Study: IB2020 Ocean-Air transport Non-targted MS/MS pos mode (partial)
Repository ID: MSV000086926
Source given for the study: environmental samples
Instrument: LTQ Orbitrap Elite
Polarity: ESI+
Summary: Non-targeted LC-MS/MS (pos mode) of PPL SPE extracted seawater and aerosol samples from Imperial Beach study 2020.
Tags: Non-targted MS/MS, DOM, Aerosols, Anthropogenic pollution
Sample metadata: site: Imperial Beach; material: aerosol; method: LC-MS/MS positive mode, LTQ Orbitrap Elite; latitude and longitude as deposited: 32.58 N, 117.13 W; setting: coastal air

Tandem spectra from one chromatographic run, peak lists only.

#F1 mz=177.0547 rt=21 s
SMALL (below 5%) at m/z 56.0515; 58.8888; 121.0640; 157.1049; 166.8690; 167.8637.
MEDIUM (5-30%) at m/z 149.0224; 149.0583; 159.0790.
LARGE (above 30% of base peak) at m/z 177.0541.

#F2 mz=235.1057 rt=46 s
SMALL (below 5%) at m/z 189.0895; 189.1631; 193.1216; 211.9313; 217.1218; 217.1588.
MEDIUM (5-30%) at m/z 111.0531; 113.9632; 131.9738.
LARGE (above 30% of base peak) at m/z 151.0385; 235.1062.

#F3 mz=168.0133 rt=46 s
SMALL (below 5%) at m/z 153.9975.
MEDIUM (5-30%) at m/z 130.9814; 168.0134.
LARGE (above 30% of base peak) at m/z 144.9971.

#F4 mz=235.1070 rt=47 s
SMALL (below 5%) at m/z 113.9632; 175.1111; 177.1271; 189.0904; 189.1267; 193.1221; 211.9299; 217.1221; 217.1590; 229.9267.
MEDIUM (5-30%) at m/z 111.0532; 131.9739.
LARGE (above 30% of base peak) at m/z 151.0386; 235.1064.

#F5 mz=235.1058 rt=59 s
SMALL (below 5%) at m/z 113.9635; 131.9739; 175.1118; 179.1063; 207.0536; 217.1218; 217.1587.
MEDIUM (5-30%) at m/z 111.0533.
LARGE (above 30% of base peak) at m/z 151.0386; 235.1061.

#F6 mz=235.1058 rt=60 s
SMALL (below 5%) at m/z 113.9631; 131.9737; 189.0899; 207.0527; 217.1210; 217.1578.
MEDIUM (5-30%) at m/z 111.0532.
LARGE (above 30% of base peak) at m/z 151.0386; 235.1060.

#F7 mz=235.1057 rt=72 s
SMALL (below 5%) at m/z 131.9738; 175.1478; 217.1585.
MEDIUM (5-30%) at m/z 111.0532.
LARGE (above 30% of base peak) at m/z 151.0387; 235.1061.

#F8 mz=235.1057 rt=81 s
SMALL (below 5%) at m/z 131.9735; 175.1117; 217.1225.
MEDIUM (5-30%) at m/z 111.0532.
LARGE (above 30% of base peak) at m/z 151.0385; 235.1059.

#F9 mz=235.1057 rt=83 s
SMALL (below 5%) at m/z 175.1119; 217.1217.
MEDIUM (5-30%) at m/z 111.0532.
LARGE (above 30% of base peak) at m/z 151.0385; 235.1058.

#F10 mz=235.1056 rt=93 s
SMALL (below 5%) at m/z 217.1578.
MEDIUM (5-30%) at m/z 111.0530.
LARGE (above 30% of base peak) at m/z 151.0384; 235.1057.

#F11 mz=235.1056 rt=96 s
SMALL (below 5%) at m/z 217.1223; 217.1584.
MEDIUM (5-30%) at m/z 111.0531.
LARGE (above 30% of base peak) at m/z 151.0384; 235.1057.

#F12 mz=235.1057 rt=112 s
SMALL (below 5%) at m/z 131.9738; 175.1474; 189.0910; 217.1584.
MEDIUM (5-30%) at m/z 111.0530.
LARGE (above 30% of base peak) at m/z 151.0385; 235.1059.

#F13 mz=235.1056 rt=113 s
SMALL (below 5%) at m/z 217.1227; 217.1589.
MEDIUM (5-30%) at m/z 111.0532.
LARGE (above 30% of base peak) at m/z 151.0385; 235.1061.

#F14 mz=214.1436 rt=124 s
SMALL (below 5%) at m/z 102.9402; 109.9738; 111.0432; 128.0699; 136.1111; 137.8840; 140.0698; 145.9023; 154.1221; 155.0897; 168.1378; 177.1694; 196.0974; 196.1683.
MEDIUM (5-30%) at m/z 86.0958; 186.1477.
LARGE (above 30% of base peak) at m/z 196.1326; 214.1454.

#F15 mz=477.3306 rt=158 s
SMALL (below 5%) at m/z 72.9199; 156.9412; 163.1242; 274.1710; 329.0969; 442.7988; 470.0255.
MEDIUM (5-30%) at m/z 209.1653; 269.0811; 305.1485; 347.1064.
LARGE (above 30% of base peak) at m/z 249.1568; 250.1604; 251.1628.

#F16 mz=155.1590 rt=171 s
SMALL (below 5%) at m/z 130.0096.
MEDIUM (5-30%) at m/z 91.0539; 92.0601.
LARGE (above 30% of base peak) at m/z 121.0977; 155.1588.

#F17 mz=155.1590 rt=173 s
SMALL (below 5%) at m/z 131.9739.
MEDIUM (5-30%) at m/z 91.0538; 92.0601.
LARGE (above 30% of base peak) at m/z 121.0977; 155.1588.

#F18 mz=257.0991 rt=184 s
SMALL (below 5%) at m/z 64.9599; 82.9802; 109.1285; 113.0960; 119.8830; 137.0966; 146.8286; 157.0314; 189.1264; 197.1361; 198.9578; 215.0709; 239.1103; 240.1592; 249.8558.
MEDIUM (5-30%) at m/z 212.1638; 239.1461.
LARGE (above 30% of base peak) at m/z 257.0988.

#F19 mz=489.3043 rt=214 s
LARGE (above 30% of base peak) at m/z 489.3034.

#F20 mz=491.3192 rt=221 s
MEDIUM (5-30%) at m/z 490.3074.
LARGE (above 30% of base peak) at m/z 491.3189.

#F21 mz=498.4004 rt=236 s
SMALL (below 5%) at m/z 184.0731; 209.1648; 337.2138; 340.2599.
MEDIUM (5-30%) at m/z 210.1496; 255.1705; 322.2478; 452.3301.
LARGE (above 30% of base peak) at m/z 435.3315; 453.3420.

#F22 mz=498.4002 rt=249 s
SMALL (below 5%) at m/z 128.1068; 226.1438; 226.1914; 460.2928; 480.3006.
MEDIUM (5-30%) at m/z 209.1652; 210.1479; 246.1493; 336.2271; 478.3012; 480.2472.
LARGE (above 30% of base peak) at m/z 435.3313; 453.3419.

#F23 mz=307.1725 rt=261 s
MEDIUM (5-30%) at m/z 186.1395.
LARGE (above 30% of base peak) at m/z 185.1361; 307.1729.

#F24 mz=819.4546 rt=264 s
LARGE (above 30% of base peak) at m/z 819.4537.

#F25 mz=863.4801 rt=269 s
LARGE (above 30% of base peak) at m/z 863.4791.

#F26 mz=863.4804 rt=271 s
SMALL (below 5%) at m/z 183.9292.
LARGE (above 30% of base peak) at m/z 863.4794.

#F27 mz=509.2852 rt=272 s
MEDIUM (5-30%) at m/z 474.3114.
LARGE (above 30% of base peak) at m/z 473.3083; 509.2848.

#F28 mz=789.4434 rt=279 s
LARGE (above 30% of base peak) at m/z 789.4426.

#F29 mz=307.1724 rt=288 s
MEDIUM (5-30%) at m/z 186.1393.
LARGE (above 30% of base peak) at m/z 185.1360; 307.1728.

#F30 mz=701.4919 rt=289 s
LARGE (above 30% of base peak) at m/z 701.4923.

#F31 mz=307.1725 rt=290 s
MEDIUM (5-30%) at m/z 186.1395.
LARGE (above 30% of base peak) at m/z 185.1361; 307.1728.

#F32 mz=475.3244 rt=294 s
SMALL (below 5%) at m/z 457.1272.
LARGE (above 30% of base peak) at m/z 475.3241.

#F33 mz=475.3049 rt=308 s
SMALL (below 5%) at m/z 231.1246; 281.1005.
MEDIUM (5-30%) at m/z 128.0700; 204.1141; 209.1642; 227.1749; 228.1584; 325.1275; 336.2263; 337.2111; 354.2368; 457.2966; 458.2764.
LARGE (above 30% of base peak) at m/z 210.1481; 232.1091; 244.2012; 331.2133; 348.2402.

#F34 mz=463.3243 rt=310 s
LARGE (above 30% of base peak) at m/z 86.0958; 193.0638; 219.0792; 273.1444; 287.1053.

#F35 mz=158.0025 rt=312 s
SMALL (below 5%) at m/z 130.0075.
MEDIUM (5-30%) at m/z 97.0071; 106.9915; 148.0181; 158.0024.
LARGE (above 30% of base peak) at m/z 125.0021.

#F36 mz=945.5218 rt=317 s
SMALL (below 5%) at m/z 240.8089; 318.1347; 417.2062; 462.3225; 476.2487; 534.2942; 552.3039; 621.2726.
MEDIUM (5-30%) at m/z 435.2191; 475.2499; 494.2649; 533.2932; 551.3021.
LARGE (above 30% of base peak) at m/z 493.2601; 945.5204.

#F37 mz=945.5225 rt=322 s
SMALL (below 5%) at m/z 476.2507; 492.2462; 534.2967; 609.3417.
MEDIUM (5-30%) at m/z 417.2060; 435.2194; 475.2507; 494.2619; 533.2918; 552.3047.
LARGE (above 30% of base peak) at m/z 493.2605; 551.3018; 945.5205.

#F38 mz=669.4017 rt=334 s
SMALL (below 5%) at m/z 441.2177.
LARGE (above 30% of base peak) at m/z 669.4005.

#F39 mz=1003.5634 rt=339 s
SMALL (below 5%) at m/z 591.3299; 610.3491.
MEDIUM (5-30%) at m/z 475.2491; 493.2608; 494.2662; 533.2926; 534.2947; 552.3055; 609.3456.
LARGE (above 30% of base peak) at m/z 551.3020; 1003.5623.

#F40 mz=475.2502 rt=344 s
SMALL (below 5%) at m/z 457.1125.
LARGE (above 30% of base peak) at m/z 475.2507.

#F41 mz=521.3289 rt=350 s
MEDIUM (5-30%) at m/z 520.2781.
LARGE (above 30% of base peak) at m/z 521.3290.

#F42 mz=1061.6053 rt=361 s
SMALL (below 5%) at m/z 63.9166; 111.9472; 140.9545; 219.1373; 240.0227; 276.1259; 279.3238; 310.9985; 367.3678; 444.3582; 456.7335; 476.3537; 505.4622; 592.3349; 649.3783; 667.3821; 959.6739.
MEDIUM (5-30%) at m/z 475.2505; 493.2606; 494.2634; 533.2918; 534.2914; 552.3047; 591.3334; 609.3427; 610.3483.
LARGE (above 30% of base peak) at m/z 551.3015; 1061.6038.

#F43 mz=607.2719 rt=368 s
SMALL (below 5%) at m/z 488.3258.
MEDIUM (5-30%) at m/z 487.3225.
LARGE (above 30% of base peak) at m/z 607.2707.

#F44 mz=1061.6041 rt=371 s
SMALL (below 5%) at m/z 476.2512; 668.3859; 1043.6558.
MEDIUM (5-30%) at m/z 475.2496; 493.2603; 494.2685; 533.2902; 534.2911; 552.3034; 591.3347; 592.3431; 609.3416; 610.3459; 667.3821.
LARGE (above 30% of base peak) at m/z 551.3017; 1061.6024.

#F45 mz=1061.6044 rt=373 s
SMALL (below 5%) at m/z 649.3687.
MEDIUM (5-30%) at m/z 475.2488; 476.2503; 493.2592; 494.2630; 533.2907; 534.2907; 552.3042; 591.3307; 592.3298; 610.3470; 667.3848; 668.3815.
LARGE (above 30% of base peak) at m/z 551.3018; 609.3427; 1061.6018.

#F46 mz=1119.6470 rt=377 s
SMALL (below 5%) at m/z 80.0405; 81.9430; 88.9230; 100.9784; 126.8641; 189.8893; 339.8986; 476.9146; 499.7276; 534.2950; 592.3264; 668.3961; 701.0915; 958.1488; 1066.9044.
MEDIUM (5-30%) at m/z 493.2612; 533.2964; 552.3058; 591.3338; 610.3496; 649.3713; 667.3820.
LARGE (above 30% of base peak) at m/z 551.3024; 609.3433; 1119.6459.

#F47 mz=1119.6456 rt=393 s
SMALL (below 5%) at m/z 93.9380; 133.9853; 214.9806; 255.2261; 265.1754; 267.7663; 337.1605; 445.6966; 550.2838; 725.4188; 741.3893; 927.1204.
MEDIUM (5-30%) at m/z 475.2457; 493.2608; 494.2614; 533.2898; 534.2880; 552.3011; 591.3325; 592.3295; 610.3453; 650.3632; 667.3840; 668.3896; 726.4271.
LARGE (above 30% of base peak) at m/z 551.3019; 609.3420; 1119.6451.

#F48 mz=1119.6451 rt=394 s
SMALL (below 5%) at m/z 145.8094; 152.8410; 160.1740; 305.7286; 308.7206; 410.0422; 493.9351; 549.2914; 611.3474; 612.5342; 707.5734.
MEDIUM (5-30%) at m/z 475.2497; 493.2596; 494.2623; 533.2904; 534.2943; 552.3053; 591.3321; 592.3367; 610.3445; 649.3707; 667.3870; 668.3884; 725.4279; 726.4299.
LARGE (above 30% of base peak) at m/z 551.3011; 609.3423; 1119.6434.

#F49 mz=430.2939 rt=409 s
SMALL (below 5%) at m/z 76.0395; 76.9983; 131.0857; 133.1007; 211.1493; 234.1093; 239.1812; 299.1669; 412.2448.
MEDIUM (5-30%) at m/z 121.1012; 158.0813; 159.1167; 185.1322; 199.1476; 209.1317; 213.1638; 227.1418; 227.1796; 241.1586; 241.1943; 273.2215; 355.2637; 383.2968; 394.2776.
LARGE (above 30% of base peak) at m/z 319.2415; 337.2513; 412.2851; 430.2899.

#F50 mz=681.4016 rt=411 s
SMALL (below 5%) at m/z 547.3448; 645.3783; 663.3851.
MEDIUM (5-30%) at m/z 157.1052; 529.3332.
LARGE (above 30% of base peak) at m/z 156.1015; 681.4017.

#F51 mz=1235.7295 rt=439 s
MEDIUM (5-30%) at m/z 74.9015; 108.0506; 165.1538; 165.1655; 168.8312; 204.9678; 252.2386; 278.9773; 338.3780; 349.1399; 407.3620; 482.5898; 508.1876; 534.8486; 552.3036; 650.3723; 681.7591; 716.9071; 1165.2998.
LARGE (above 30% of base peak) at m/z 533.2939; 551.3005; 609.3419; 610.3427; 667.3766; 668.3862; 725.4241; 726.4234; 1235.7266.
